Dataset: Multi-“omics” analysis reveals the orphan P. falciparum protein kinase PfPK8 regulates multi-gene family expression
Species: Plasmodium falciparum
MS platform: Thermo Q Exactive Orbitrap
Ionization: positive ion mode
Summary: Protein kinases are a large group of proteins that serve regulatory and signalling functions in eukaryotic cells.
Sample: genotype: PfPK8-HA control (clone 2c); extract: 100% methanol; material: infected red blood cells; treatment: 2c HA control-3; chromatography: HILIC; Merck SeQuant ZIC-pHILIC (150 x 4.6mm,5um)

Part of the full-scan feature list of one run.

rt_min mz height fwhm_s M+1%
4.41 694.037 1.5e6 5 -
4.43 666.087 2.8e6 9 -
4.43 645.509 2.6e6 14 -
4.43 675.871 2.5e6 11 -
4.43 641.406 2.4e6 10 -
4.43 695.551 2.2e6 5 -
4.43 651.300 2.2e6 9 -
4.43 641.106 2.1e6 16 -
4.43 654.013 1.9e6 15 -
4.43 680.763 1.8e6 17 -
4.43 760.700 1.7e6 8 -
4.43 649.511 1.6e6 6 -
4.43 729.576 1.4e6 6 -
4.43 774.737 1.4e6 6 -
4.44 632.302 2.9e6 5 -
4.44 632.201 2.7e6 8 -
4.44 645.308 2.2e6 12 -
4.44 649.910 2.1e6 9 -
4.44 695.438 2.1e6 16 -
4.44 648.410 1.9e6 13 -
4.44 667.320 1.9e6 14 -
4.44 747.094 1.7e6 6 -
4.44 702.742 1.6e6 5 -
4.44 653.914 1.6e6 6 -
4.46 667.621 2.8e6 5 -
4.46 654.314 2.4e6 9 -
4.46 623.395 2.4e6 10 -
4.46 654.213 2.3e6 12 -
4.46 623.294 2.2e6 4 -
4.46 700.218 1.6e6 13 -
4.47 666.199 2.5e6 6 -
4.47 676.225 2.3e6 5 -
4.47 646.408 2.0e6 16 -
4.47 646.521 2.0e6 23 -
4.47 203.128 1.9e6 7 -
4.47 690.552 1.8e6 9 -
4.47 614.490 1.8e6 7 -
4.47 87.176 1.5e6 12 -
4.49 703.574 7.1e6 58 -
4.49 670.979 4.2e6 5 -
4.49 654.113 3.9e6 5 -
4.49 87.624 3.7e6 6 -
4.49 658.514 3.3e6 7 -
4.49 663.021 2.4e6 11 -
4.49 675.761 2.4e6 11 -
4.49 662.819 2.1e6 13 -
4.49 641.206 2.0e6 11 -
4.49 675.543 2.0e6 4 -
4.49 700.441 1.9e6 21 -
4.49 652.412 1.7e6 9 -
4.49 705.444 1.7e6 6 -
4.49 623.495 1.7e6 18 -
4.49 627.598 1.7e6 14 -
4.49 652.232 1.6e6 9 -
4.49 685.032 1.6e6 17 -
4.49 648.499 1.5e6 6 -
4.49 636.702 1.4e6 13 -
4.50 760.729 2.7e6 43 44
4.50 632.000 2.5e6 4 -
4.50 671.623 1.9e6 20 -
4.50 670.758 1.8e6 7 124
4.50 680.986 1.8e6 6 -
4.50 627.900 1.8e6 6 -
4.50 675.980 1.6e6 6 -
4.50 685.431 1.4e6 6 -
4.52 672.024 1.6e6 7 -
4.52 632.493 1.4e6 12 -
4.53 680.429 2.9e6 11 -
4.53 670.867 2.4e6 7 79
4.53 689.334 1.4e6 22 -
4.55 695.326 2.1e6 10 -
4.55 686.193 1.6e6 26 -
4.55 684.931 1.4e6 15 -
4.61 632.001 2.0e6 6 -
4.63 658.416 2.4e6 8 -
4.63 705.112 1.6e6 6 -
4.63 662.918 1.4e6 6 -
4.67 522.355 4.5e6 14 37
4.67 671.723 2.0e6 9 -
4.69 524.371 3.2e6 17 26
4.69 480.344 2.9e6 12 -
4.70 666.088 1.8e6 6 -
4.70 520.340 1.5e6 13 37
4.77 496.340 7.1e6 9 23
4.77 466.329 3.2e6 8 27
4.77 760.437 2.3e6 15 40
4.77 508.376 1.5e6 10 -
4.80 679.511 3.7e7 6 42
4.80 372.249 8.7e6 6 -
4.80 453.845 4.5e6 7 -
4.80 636.336 4.4e6 6 40
4.80 696.538 4.0e6 6 45
4.80 599.400 2.9e6 6 38
4.80 482.360 2.3e6 8 35
4.80 412.797 1.6e6 5 -
4.80 598.417 1.6e6 4 -
4.81 340.259 9.2e7 7 38
4.81 453.343 5.5e7 6 25
4.81 373.233 4.7e7 6 21
4.81 530.282 1.4e7 6 25
